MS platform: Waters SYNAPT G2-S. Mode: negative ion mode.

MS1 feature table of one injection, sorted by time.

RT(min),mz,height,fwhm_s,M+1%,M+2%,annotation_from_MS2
7.84,551.255,1.7e4,15,28,-,
7.84,447.231,1.7e4,15,-,-,
7.84,421.219,1.0e4,20,27,-,
7.91,405.258,3.7e5,32,20,-,
7.91,471.303,3.1e5,16,26,-,
7.91,403.242,1.3e5,16,22,-,
7.91,487.333,4.4e4,16,28,-,
7.91,539.289,3.2e4,16,32,-,
7.91,485.318,1.7e4,16,-,-,
7.91,419.203,1.6e4,16,23,-,
7.91,457.288,1.5e4,16,30,-,
7.91,541.273,1.3e4,23,32,-,
7.91,449.246,1.2e4,16,29,-,
7.91,833.498,1.0e4,32,-,-,
7.91,477.241,7.4e3,52,33,-,
7.91,461.210,7.1e3,48,30,-,
7.97,351.177,6.1e4,16,17,-,
7.97,751.446,9.0e3,20,-,-,
7.97,209.117,6.2e3,20,-,-,
8.05,473.318,6.2e5,13,26,4,
8.05,499.297,9.4e4,16,28,-,
8.05,809.451,6.9e4,23,40,-,
8.05,541.304,6.1e4,13,30,9,
8.05,421.252,3.3e4,21,-,-,
8.05,400.210,2.4e4,13,-,-,
8.05,293.175,2.2e4,16,-,-,
8.05,401.194,1.3e4,16,-,-,
8.05,609.287,1.0e4,20,-,-,
8.05,749.431,8.3e3,20,-,-,
8.05,705.346,8.0e3,24,-,-,
8.11,317.172,4.2e5,16,17,2,
8.11,501.313,4.0e5,20,27,-,
8.11,487.297,1.7e5,20,27,-,
8.11,515.292,1.1e5,16,24,-,
8.11,269.128,5.9e4,16,-,-,
8.11,569.298,3.3e4,20,31,-,
8.11,461.246,3.3e4,16,25,-,
8.11,535.354,2.1e4,23,-,-,
8.11,583.278,9.3e3,16,-,-,
8.11,717.346,7.1e3,24,-,-,
8.11,801.401,7.1e3,12,-,-,
8.11,307.188,7.0e3,16,-,-,
8.18,517.307,1.4e6,12,29,-,
8.18,795.435,9.6e4,12,40,11,
8.18,585.292,8.1e4,12,-,-,
8.18,451.262,6.8e4,15,25,-,
8.18,403.242,3.8e4,15,24,-,
8.18,509.247,1.5e4,15,30,-,
8.18,811.517,1.4e4,32,-,-,
8.18,377.227,1.0e4,15,23,-,
8.18,541.229,7.6e3,28,-,-,
8.18,453.221,6.8e3,28,-,-,
8.18,455.308,6.3e3,40,-,-,
8.18,587.298,6.1e3,16,-,-,
8.24,485.282,9.6e4,16,25,-,
8.24,403.209,7.2e4,12,-,-,
8.24,651.397,2.8e4,15,35,11,
8.24,377.192,2.4e4,95,-,-,
8.30,407.273,2.1e5,20,-,-,
8.30,343.244,4.2e4,12,-,-,
8.30,475.259,2.4e4,32,-,-,
8.30,481.236,2.0e4,28,-,-,
8.30,293.173,1.9e4,15,-,-,
8.30,333.164,1.7e4,12,-,-,
8.30,297.036,1.0e4,20,-,-,
8.30,719.358,1.0e4,31,44,-,
8.38,487.334,3.8e5,20,26,4,
8.38,596.311,8.0e4,28,33,-,
8.38,402.225,6.2e4,16,-,-,
8.38,647.366,4.9e4,32,-,-,
8.38,391.279,4.4e4,28,25,-,
8.38,617.281,3.9e4,16,58,-,
8.38,555.319,2.6e4,20,31,-,
8.38,529.307,1.8e4,16,-,-,
8.38,531.279,1.3e4,16,-,-,
8.38,593.260,1.3e4,20,-,-,
8.38,339.070,8.5e3,20,-,-,
8.38,465.297,7.0e3,12,-,-,
8.38,459.265,6.9e3,24,35,-,
8.44,485.318,7.1e5,16,27,-,
8.44,471.303,5.3e5,24,25,-,
8.44,553.304,9.5e4,16,28,-,
8.44,403.242,6.5e4,12,22,-,
8.44,455.234,5.7e4,24,-,-,
8.44,447.231,1.8e4,16,27,-,
8.44,621.289,1.1e4,16,40,26,
8.44,594.295,8.5e3,16,-,-,
8.51,499.297,1.4e5,16,28,-,
8.51,331.187,1.3e5,31,17,3,
8.51,513.279,3.3e4,12,28,-,
8.51,467.234,1.2e4,21,-,-,
8.51,567.283,1.2e4,24,40,-,
8.51,631.335,1.1e4,21,-,-,
8.51,459.231,1.1e4,16,-,-,
8.51,685.357,9.6e3,28,42,-,
8.51,535.260,8.7e3,23,-,-,
8.57,265.145,3.8e5,16,10,-,
8.57,389.264,7.9e4,16,22,-,
8.57,539.289,4.0e4,23,28,12,
8.57,619.276,2.3e4,12,-,-,
8.57,793.420,2.0e4,24,40,-,
8.57,647.349,1.5e4,24,37,-,
8.57,457.248,1.4e4,20,28,-,
8.57,455.271,6.9e3,28,-,-,
8.65,313.235,1.7e5,15,-,-,
8.65,476.270,1.4e5,15,21,-,
8.65,633.388,4.3e4,15,-,-,
8.65,511.268,3.4e4,15,26,-,
8.65,365.192,2.9e4,20,21,-,
8.65,381.222,2.0e4,15,19,-,
8.65,631.298,1.9e4,15,34,-,
8.65,615.341,1.3e4,15,-,-,
8.65,505.248,1.2e4,15,-,-,
8.65,495.252,7.4e3,16,51,-,
8.71,595.278,1.6e5,16,-,-,
8.71,297.150,1.2e5,16,15,-,C16H25O3S-
8.71,485.282,6.0e4,16,27,-,
8.71,321.206,3.8e4,16,-,-,
8.71,467.272,2.4e4,16,27,-,
8.71,387.215,2.2e4,12,-,-,
8.71,293.209,1.4e4,12,-,-,
8.71,277.142,1.1e4,12,-,-,
8.71,553.269,7.2e3,16,-,-,
8.77,469.250,9.8e4,20,19,-,
8.77,481.251,2.6e4,15,-,-,
8.77,379.206,1.3e4,124,24,-,
8.77,309.203,1.0e4,28,-,-,
8.77,483.229,6.2e3,24,-,-,
8.84,473.319,3.3e5,12,26,3,
8.84,485.319,2.5e5,16,25,-,
8.84,452.271,1.9e5,12,18,-,
8.84,541.305,2.9e4,16,33,-,
8.84,631.336,1.1e4,21,-,-,
8.84,441.294,1.1e4,28,-,-,
8.84,251.163,7.0e3,15,-,-,
8.90,387.249,7.4e5,12,-,-,
8.90,596.312,1.3e5,16,-,-,C29H39FN9O4-
8.90,483.304,1.0e5,20,26,-,
8.90,455.235,7.7e4,16,-,-,
8.90,763.412,5.6e4,20,-,-,
8.90,335.182,1.9e4,16,-,-,
8.90,279.161,1.7e4,16,-,-,
8.90,580.317,1.2e4,23,-,-,
8.90,551.289,9.1e3,28,-,-,
8.97,457.325,1.6e6,16,27,-,
8.97,645.313,7.0e5,16,26,5,
8.97,501.314,5.7e5,16,27,-,
8.97,471.303,5.3e5,16,26,-,
8.97,507.264,3.5e5,16,21,-,
8.97,571.278,3.0e5,16,22,-,
8.97,525.310,7.4e4,16,-,-,
8.97,275.166,7.0e4,16,13,3,
8.97,313.235,6.4e4,16,-,-,
8.97,389.264,5.4e4,16,-,-,
8.97,569.300,1.9e4,21,36,10,
8.97,713.298,8.9e3,16,-,-,
8.97,739.356,8.6e3,21,-,-,
9.04,311.165,4.8e5,16,15,3,C17H27O3S-
9.04,478.286,1.2e5,16,-,-,
9.04,347.182,4.2e4,36,20,-,
9.04,397.220,2.2e4,16,-,-,
9.04,556.278,1.8e4,15,-,-,
9.04,269.043,9.8e3,20,-,-,
9.04,379.150,6.8e3,12,-,-,
9.04,183.011,6.0e3,24,-,-,
9.11,455.308,2.5e5,12,-,-,
9.11,469.287,2.0e5,15,25,-,
9.11,485.318,3.4e4,15,26,-,
9.11,635.403,3.0e4,15,-,-,
9.11,453.255,2.9e4,15,23,-,
9.11,597.292,2.5e4,15,31,-,
9.11,481.249,1.9e4,12,-,-,
9.11,567.282,1.8e4,31,-,-,
9.11,255.230,1.6e4,23,-,-,
9.11,537.273,1.4e4,23,34,-,
9.11,437.261,1.0e4,15,-,-,
9.17,631.371,3.2e5,12,33,-,
9.17,467.271,6.7e4,16,-,-,
9.17,487.333,5.2e4,16,27,-,
9.17,311.218,4.4e4,24,17,-,
9.17,457.287,2.5e4,24,-,-,
9.17,671.327,1.7e4,20,34,-,
9.17,424.239,1.6e4,16,-,-,
9.17,629.320,1.2e4,16,42,-,
9.17,777.417,1.1e4,24,42,-,
9.17,669.310,8.8e3,12,-,-,
9.17,699.356,8.1e3,12,-,-,
9.23,483.264,1.2e6,20,20,3,
9.23,421.219,1.0e5,12,19,-,
9.23,293.175,9.3e4,12,-,-,
9.23,551.249,2.4e4,16,18,-,
9.23,583.186,1.7e4,16,-,-,
9.30,580.316,5.2e4,16,-,-,
9.30,309.203,3.5e4,20,-,-,
9.30,659.327,3.2e4,16,31,-,
9.30,495.266,2.1e4,16,27,-,
9.30,480.266,1.5e4,16,-,-,
9.30,479.270,1.3e4,16,-,-,
9.30,359.217,1.2e4,16,-,-,
9.30,321.206,9.1e3,20,-,-,
